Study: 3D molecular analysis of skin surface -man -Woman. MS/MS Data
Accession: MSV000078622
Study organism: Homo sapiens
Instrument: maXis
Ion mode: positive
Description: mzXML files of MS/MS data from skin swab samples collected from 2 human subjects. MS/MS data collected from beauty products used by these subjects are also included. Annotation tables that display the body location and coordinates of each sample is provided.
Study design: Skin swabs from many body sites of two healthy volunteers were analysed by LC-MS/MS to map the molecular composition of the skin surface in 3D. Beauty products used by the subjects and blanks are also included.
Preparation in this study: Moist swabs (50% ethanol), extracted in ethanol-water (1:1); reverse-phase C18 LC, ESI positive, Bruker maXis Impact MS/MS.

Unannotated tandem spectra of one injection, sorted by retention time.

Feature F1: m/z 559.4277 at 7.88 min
(166.091, 515) (172.099, 524) (173.077, 1000) (177.102, 417) (200.954, 359)
(224.022, 311) (225.102, 320) (226.944, 330) (240.236, 311) (241.233, 787)
(252.870, 330) (287.964, 301) (301.214, 563) (302.216, 350) (311.288, 379)
(352.894, 301) (355.947, 311) (362.930, 369) (363.950, 573) (365.280, 330)
(377.226, 456) (409.155, 350) (447.185, 291) (448.153, 330) (493.858, 379)
(500.015, 340) (543.427, 417) (546.618, 330) (556.478, 388) (556.516, 437)
(557.324, 379) (557.404, 408)

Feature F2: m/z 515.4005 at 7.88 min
(132.986, 704) (177.166, 982) (193.054, 667) (226.953, 1000) (240.231, 704)
(241.239, 722) (265.098, 852) (303.116, 630) (311.927, 815) (315.055, 852)
(333.997, 648) (382.294, 519) (405.012, 852) (451.263, 926) (465.792, 686)
(475.300, 834) (478.220, 352) (505.069, 296) (512.015, 389) (512.334, 759)
(513.384, 445)

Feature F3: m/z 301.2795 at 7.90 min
(95.084, 160) (97.099, 104) (103.075, 88) (109.100, 128) (111.113, 86)
(112.118, 74) (123.112, 82) (123.145, 92) (125.125, 84) (127.147, 82)
(137.129, 244) (138.131, 92) (139.146, 82) (151.149, 232) (221.231, 84)
(238.819, 74) (239.237, 1000) (239.288, 42) (240.238, 232) (240.270, 106)
(241.097, 28) (241.243, 108) (243.072, 68) (252.209, 44) (253.877, 108)
(257.245, 68) (258.254, 190) (281.254, 96) (283.265, 293) (283.333, 26)
(284.255, 76) (285.124, 32) (299.249, 114)

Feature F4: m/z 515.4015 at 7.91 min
(159.179, 588) (243.942, 471) (368.764, 659) (377.984, 188) (380.848, 529)
(381.306, 1000) (382.917, 388) (444.081, 482) (451.737, 459) (471.249, 518)
(512.222, 94) (512.537, 341) (512.879, 306) (513.384, 600) (513.483, 353)

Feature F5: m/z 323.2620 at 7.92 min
(117.094, 474) (119.931, 515) (132.979, 278) (147.913, 515) (184.881, 278)
(227.157, 505) (241.147, 474) (242.933, 289) (265.108, 299) (284.292, 361)
(285.272, 1000) (303.272, 495) (314.205, 423) (319.020, 186) (321.149, 464)

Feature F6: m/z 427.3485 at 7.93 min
(177.105, 155) (270.202, 35) (287.181, 261) (288.924, 296) (295.199, 317)
(303.061, 275) (313.204, 155) (324.322, 352) (327.751, 176) (327.880, 99)
(331.221, 190) (361.400, 183) (367.279, 261) (378.859, 232) (380.390, 254)
(385.143, 239) (385.214, 211) (385.346, 254) (387.255, 303) (425.282, 1000)
(425.491, 775)

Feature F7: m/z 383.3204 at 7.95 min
(211.124, 396) (215.086, 624) (216.911, 505) (323.256, 931) (323.367, 119)
(324.323, 346) (338.357, 574) (341.248, 396) (364.429, 475) (377.045, 178)
(380.091, 317) (381.058, 238) (381.302, 1000) (381.351, 455)

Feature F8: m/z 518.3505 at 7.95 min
(118.093, 426) (134.021, 467) (158.976, 369) (161.014, 344) (209.157, 377)
(215.104, 394) (229.213, 377) (251.047, 353) (253.085, 270) (312.845, 443)
(315.882, 311) (362.922, 262) (379.905, 369) (381.300, 344) (383.182, 262)
(395.739, 320) (405.841, 295) (430.905, 336) (435.373, 311) (447.223, 353)
(453.146, 246) (462.757, 230) (472.312, 410) (474.022, 303) (474.650, 270)
(485.291, 246) (515.296, 410) (515.310, 287) (515.321, 353) (515.393, 1000)
(516.399, 320) (516.482, 246) (516.848, 484)

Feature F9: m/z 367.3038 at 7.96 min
(219.153, 842) (279.129, 877) (286.282, 579) (288.880, 123) (288.904, 421)
(301.218, 579) (307.934, 860) (323.965, 544) (324.269, 596) (324.326, 1000)
(325.722, 211) (326.211, 474) (327.225, 579) (334.824, 667)

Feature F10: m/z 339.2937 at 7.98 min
(135.004, 843) (171.028, 921) (221.128, 647) (233.228, 608) (240.233, 549)
(270.235, 823) (273.088, 627) (296.279, 1000) (301.066, 863) (321.159, 863)
(337.209, 549)

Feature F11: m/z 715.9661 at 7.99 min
(226.959, 122) (288.914, 117) (292.959, 107) (311.298, 112) (358.151, 107)
(361.135, 89) (399.178, 107) (422.864, 84) (442.878, 99) (444.866, 130)
(462.812, 84) (475.366, 163) (489.816, 120) (533.850, 84) (556.793, 92)
(569.257, 137) (578.859, 97) (651.849, 99) (668.299, 112) (671.074, 104)
(681.262, 122) (692.170, 102) (712.418, 115) (712.458, 87) (712.939, 120)
(713.082, 92) (713.470, 132) (713.542, 87) (713.577, 89) (713.979, 125)
(713.998, 158) (714.438, 87) (715.956, 1000)

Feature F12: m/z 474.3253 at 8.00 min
(158.961, 800) (184.884, 583) (231.978, 817) (270.975, 950) (320.874, 600)
(334.911, 267) (355.223, 1000) (453.328, 267) (455.411, 83) (465.024, 417)
(471.322, 600) (471.379, 700) (471.858, 884) (472.235, 600) (472.332, 833)
(472.384, 884)

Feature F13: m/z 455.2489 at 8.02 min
(125.027, 18) (142.950, 10) (144.929, 17) (247.206, 14) (252.867, 13)
(254.248, 20) (297.939, 18) (331.257, 18) (371.152, 17) (387.251, 13)
(413.254, 13) (414.120, 16) (436.362, 16) (449.131, 8) (449.789, 11)
(452.303, 26) (452.807, 22) (453.258, 17) (453.293, 15) (453.341, 21)
(453.476, 76) (453.519, 11) (455.242, 1000)

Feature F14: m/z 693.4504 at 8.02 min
(184.889, 481) (226.947, 394) (270.981, 337) (311.308, 308) (312.306, 385)
(350.804, 423) (352.804, 356) (361.328, 317) (362.877, 394) (406.948, 327)
(430.913, 385) (435.315, 394) (455.244, 952) (456.252, 375) (457.234, 317)
(475.196, 414) (560.051, 385) (562.243, 385) (579.725, 356) (626.839, 317)
(644.861, 366) (669.843, 346) (672.033, 443) (672.642, 404) (684.220, 452)
(689.388, 423) (689.508, 317) (690.914, 510) (690.998, 462) (691.134, 298)
(691.357, 317) (691.435, 375) (691.470, 1000) (691.510, 577) (691.819, 414)

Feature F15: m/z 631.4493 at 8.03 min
(200.951, 177) (273.183, 373) (305.244, 296) (315.235, 290) (329.178, 195)
(334.208, 225) (362.930, 195) (394.204, 249) (452.244, 53) (455.243, 225)
(456.243, 314) (598.390, 243) (617.212, 59) (619.225, 231) (628.384, 207)
(628.913, 249) (629.308, 195) (631.440, 1000)

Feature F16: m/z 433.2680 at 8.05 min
(226.949, 290) (230.822, 56) (231.875, 98) (249.015, 182) (252.870, 210)
(320.949, 107) (330.190, 103) (339.298, 98) (349.943, 135) (353.304, 1000)
(353.361, 182) (353.885, 75) (354.307, 294) (354.340, 187) (354.433, 51)
(359.156, 135) (381.955, 135) (430.302, 178) (431.301, 201)

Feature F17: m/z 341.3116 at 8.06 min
(240.233, 622) (241.230, 236) (241.258, 304) (296.286, 95) (337.289, 493)
(339.247, 1000) (339.287, 230)

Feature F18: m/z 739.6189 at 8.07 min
(117.061, 36) (143.920, 26) (242.939, 40) (270.170, 36) (376.195, 22)
(379.033, 23) (379.925, 25) (381.299, 1000) (381.921, 25) (382.301, 410)
(382.438, 25) (383.193, 40) (383.293, 106) (383.894, 25) (385.235, 22)
(424.170, 33) (455.243, 69) (456.265, 30) (465.212, 41) (467.098, 28)
(467.985, 29) (503.612, 26) (537.926, 26) (557.453, 33) (600.183, 35)
(606.189, 25) (608.219, 25) (649.909, 40) (671.425, 40) (672.429, 30)
(675.483, 32) (736.345, 25) (736.934, 25) (737.468, 43) (737.944, 37)
(737.982, 45)

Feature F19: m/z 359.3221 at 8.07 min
(95.082, 198) (97.100, 137) (109.100, 115) (111.113, 66) (113.134, 135)
(114.133, 127) (137.139, 113) (139.146, 127) (151.151, 96) (155.180, 96)
(158.963, 91) (167.180, 110) (167.940, 49) (179.192, 118) (193.200, 110)
(228.151, 108) (249.254, 86) (250.257, 105) (251.098, 113) (266.262, 93)
(266.958, 113) (267.269, 1000) (268.269, 179) (269.062, 59) (269.277, 125)
(285.279, 66) (286.273, 145) (293.170, 86) (338.690, 49) (339.170, 105)
(341.307, 899) (342.138, 47) (342.311, 385) (343.154, 59) (343.307, 91)
(357.221, 81)

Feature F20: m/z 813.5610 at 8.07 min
(142.946, 115) (164.921, 100) (306.967, 83) (341.200, 74) (372.918, 111)
(375.210, 117) (375.300, 104) (381.287, 74) (440.946, 64) (454.422, 55)
(455.237, 1000) (455.326, 102) (455.504, 49) (456.246, 268) (456.320, 140)
(457.085, 66) (457.252, 174) (457.290, 72) (458.870, 70) (471.206, 104)
(471.236, 74) (474.919, 62) (524.280, 109) (591.828, 74) (607.331, 49)
(608.852, 100) (673.830, 55) (678.875, 72) (680.032, 53) (730.461, 79)
(733.400, 77) (749.557, 64) (750.412, 87) (769.484, 68) (781.486, 89)
(811.505, 62)

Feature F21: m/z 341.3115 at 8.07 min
(134.994, 551) (199.063, 128) (240.242, 667) (267.036, 757) (270.985, 385)
(328.161, 141) (329.283, 128) (329.673, 128) (339.174, 385) (339.247, 872)
(341.307, 1000)

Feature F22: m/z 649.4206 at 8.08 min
(226.946, 123) (228.999, 104) (242.852, 91) (243.237, 65) (243.948, 115)
(294.227, 136) (294.938, 65) (307.152, 63) (311.288, 102) (381.306, 115)
(385.206, 73) (398.888, 141) (432.877, 89) (455.258, 107) (512.943, 117)
(515.908, 78) (523.191, 131) (583.372, 115) (592.874, 123) (604.837, 89)
(612.884, 112) (625.346, 112) (630.391, 125) (630.636, 73) (643.544, 144)
(645.761, 68) (646.353, 131) (646.388, 78) (646.916, 94) (647.398, 136)
(647.447, 214) (649.413, 1000)

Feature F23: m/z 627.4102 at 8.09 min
(135.004, 562) (203.058, 466) (215.142, 644) (226.953, 575) (265.179, 452)
(267.003, 438) (269.245, 493) (273.052, 411) (280.204, 616) (325.273, 534)
(369.303, 466) (421.167, 452) (448.941, 713) (455.258, 616) (463.129, 521)
(465.049, 466) (472.909, 521) (488.896, 452) (490.896, 534) (491.919, 589)
(492.886, 507) (504.487, 616) (522.495, 425) (561.508, 548) (565.295, 425)
(579.045, 534) (590.371, 699) (623.879, 1000) (624.210, 493) (624.920, 822)
(625.378, 425) (625.425, 603) (625.460, 534) (625.853, 644)

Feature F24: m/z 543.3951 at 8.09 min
(195.945, 8) (212.004, 46) (270.975, 70) (318.867, 40) (336.929, 86)
(339.031, 63) (433.262, 40) (455.262, 81) (458.942, 55) (461.234, 79)
(462.264, 22) (497.251, 66) (511.020, 86) (540.662, 53) (541.259, 58)
(541.296, 60) (541.342, 51) (543.388, 1000)

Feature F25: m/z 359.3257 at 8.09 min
(97.096, 175) (115.087, 97) (123.114, 243) (127.145, 175) (137.006, 228)
(141.160, 189) (158.968, 126) (169.195, 175) (179.184, 233) (267.269, 573)
(267.836, 146) (267.976, 49) (268.019, 58) (268.274, 233) (285.276, 238)
(288.927, 204) (289.916, 165) (334.328, 272) (341.307, 1000) (342.316, 214)
(344.309, 136) (351.266, 141) (357.048, 199)

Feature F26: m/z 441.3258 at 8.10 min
(123.114, 99) (226.253, 107) (226.884, 63) (270.821, 123) (275.111, 74)
(275.748, 30) (315.182, 99) (331.178, 121) (373.231, 14) (381.167, 101)
(408.229, 142) (438.772, 30) (439.084, 52) (439.222, 74) (439.326, 41)
(441.320, 1000)

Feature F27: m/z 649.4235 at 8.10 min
(216.932, 483) (226.955, 966) (291.232, 793) (294.931, 604) (300.879, 604)
(309.300, 776) (312.306, 621) (321.109, 690) (337.037, 604) (339.291, 949)
(346.787, 896) (362.934, 1000) (377.253, 586) (404.952, 759) (455.237, 655)
(456.834, 483) (483.854, 517) (505.337, 483) (515.879, 759) (533.156, 500)
(540.884, 483) (583.372, 690) (605.885, 621) (613.407, 621) (616.392, 552)
(631.561, 655) (639.270, 845) (642.111, 638) (643.140, 552) (646.399, 500)
(646.920, 983) (647.421, 966) (647.468, 604) (647.669, 621)

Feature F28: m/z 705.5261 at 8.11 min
(117.089, 817) (128.946, 600) (158.966, 1000) (210.044, 733) (226.947, 433)
(258.898, 533) (298.864, 700) (350.309, 683) (381.303, 583) (418.346, 533)
(420.249, 683) (429.931, 483) (430.915, 867) (432.890, 883) (437.214, 717)
(438.238, 967) (444.853, 433) (455.239, 633) (487.814, 550) (503.058, 483)
(566.801, 767) (567.900, 867) (604.240, 683) (605.900, 883) (606.414, 750)
(617.314, 900) (635.262, 583) (650.483, 500) (656.077, 950) (659.189, 833)
(672.962, 517) (685.522, 533) (688.688, 350) (701.467, 433) (703.471, 566)
(703.545, 500)

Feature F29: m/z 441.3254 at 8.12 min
(112.990, 154) (149.021, 175) (238.899, 133) (285.962, 165) (323.231, 84)
(355.073, 126) (380.386, 158) (381.281, 130) (398.261, 102) (399.234, 144)
(418.232, 49) (418.289, 88) (437.797, 105) (438.272, 39) (439.251, 133)
(439.464, 63) (441.319, 1000)

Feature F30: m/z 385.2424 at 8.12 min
(122.096, 605) (184.889, 457) (220.049, 407) (243.206, 692) (261.897, 62)
(296.916, 481) (314.992, 568) (320.863, 457) (338.332, 284) (343.136, 395)
(371.218, 383) (382.205, 309) (382.297, 766) (382.322, 618) (382.442, 444)
(383.240, 444) (383.294, 543) (383.300, 1000) (383.443, 395)

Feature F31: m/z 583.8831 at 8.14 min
(135.004, 475) (135.059, 475) (147.081, 1000) (223.091, 787) (226.949, 853)
(246.125, 951) (283.273, 919) (296.286, 820) (297.263, 934) (311.305, 508)
(316.179, 721) (332.911, 639) (362.930, 459) (369.789, 443) (381.287, 590)
(381.314, 508) (419.136, 689) (447.896, 574) (460.875, 508) (502.371, 721)
(513.348, 590) (515.808, 869) (517.839, 869) (541.096, 705) (543.205, 492)
(551.836, 803) (551.893, 853) (555.352, 787) (578.433, 738) (581.286, 607)

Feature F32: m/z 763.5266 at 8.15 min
(134.999, 147) (243.013, 140) (381.284, 167) (398.280, 136) (403.915, 147)
(406.960, 85) (447.391, 112) (466.230, 174) (591.213, 147) (625.744, 112)
(627.923, 178) (629.098, 62) (644.811, 205) (657.127, 186) (663.621, 182)
(681.501, 136) (696.849, 136) (701.377, 163) (717.936, 116) (719.093, 81)
(739.491, 174) (745.916, 50) (749.535, 120) (749.911, 43) (758.753, 136)
(759.553, 244) (760.283, 101) (760.541, 97) (761.293, 97) (761.468, 136)
(761.880, 116) (761.979, 140) (763.516, 1000)

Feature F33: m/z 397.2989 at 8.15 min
(151.097, 733) (203.016, 977) (228.277, 822) (282.864, 444) (316.179, 688)
(333.151, 889) (337.266, 866) (352.356, 777) (395.205, 1000)

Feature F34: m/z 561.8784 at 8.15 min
(184.889, 530) (311.266, 506) (377.860, 325) (380.033, 506) (381.302, 349)
(385.217, 373) (393.904, 277) (394.031, 494) (421.314, 373) (424.899, 650)
(428.199, 494) (430.913, 410) (433.275, 506) (450.942, 482) (459.436, 337)
(477.167, 482) (489.882, 373) (491.248, 422) (493.288, 397) (497.362, 301)
(529.821, 795) (546.446, 518) (553.076, 277) (558.889, 506) (559.261, 385)
(559.375, 1000) (560.131, 265) (560.361, 361)

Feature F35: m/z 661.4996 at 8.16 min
(148.034, 1000) (158.961, 901) (181.944, 98) (184.898, 639) (200.957, 606)
(226.944, 639) (297.239, 459) (302.209, 213) (304.900, 590) (305.237, 459)
(346.783, 459) (356.161, 721) (437.239, 688) (456.252, 688) (456.830, 311)
(468.928, 737) (498.845, 311) (501.484, 262) (515.885, 508) (521.500, 164)
(619.850, 410) (658.546, 410) (659.395, 885) (659.772, 574)

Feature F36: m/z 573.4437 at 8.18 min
(216.929, 283) (238.143, 275) (297.307, 344) (327.196, 206) (335.235, 183)
(336.986, 191) (338.196, 168) (338.809, 176) (378.913, 336) (437.181, 183)
(440.165, 206) (472.476, 130) (491.315, 191) (502.260, 305) (505.981, 206)
(507.047, 252) (523.433, 321) (528.150, 412) (537.488, 298) (539.337, 1000)
(539.364, 390) (539.501, 305) (539.857, 420) (569.329, 321) (571.196, 176)

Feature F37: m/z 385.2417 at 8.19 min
(167.837, 558) (184.889, 654) (215.054, 750) (236.898, 788) (249.184, 615)
(287.131, 692) (301.207, 519) (317.033, 538) (317.908, 712) (323.074, 846)
(332.160, 750) (341.759, 231) (343.025, 481) (343.051, 212) (359.292, 788)
(359.323, 288) (383.178, 846) (383.228, 577) (383.281, 1000)

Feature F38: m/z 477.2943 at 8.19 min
(107.005, 45) (154.057, 67) (227.169, 50) (228.142, 56) (244.128, 50)
(270.977, 61) (313.313, 67) (316.116, 73) (343.294, 44) (397.329, 1000)
(398.334, 204) (399.075, 22) (399.321, 71) (400.336, 53) (400.380, 33)
(401.659, 29) (402.660, 39) (421.302, 65) (422.859, 30) (475.279, 41)
(475.739, 37)

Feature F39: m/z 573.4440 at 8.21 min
(187.098, 732) (238.155, 929) (299.152, 589) (349.181, 429) (369.001, 536)
(382.306, 446) (385.225, 696) (388.270, 589) (407.213, 768) (422.917, 518)
(460.862, 482) (470.342, 678) (507.311, 893) (518.355, 840) (527.995, 464)
(536.363, 464) (539.367, 750) (539.510, 678) (540.365, 696) (560.532, 768)
(566.649, 232) (570.350, 1000) (571.210, 518) (571.343, 375) (571.390, 607)
(571.426, 875) (571.476, 446)

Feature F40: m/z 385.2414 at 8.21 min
(114.948, 810) (177.158, 540) (201.140, 635) (250.877, 714) (287.137, 619)
(288.116, 762) (317.908, 365) (361.918, 730) (382.309, 730) (383.084, 587)
(383.209, 508) (383.276, 1000) (383.306, 794)
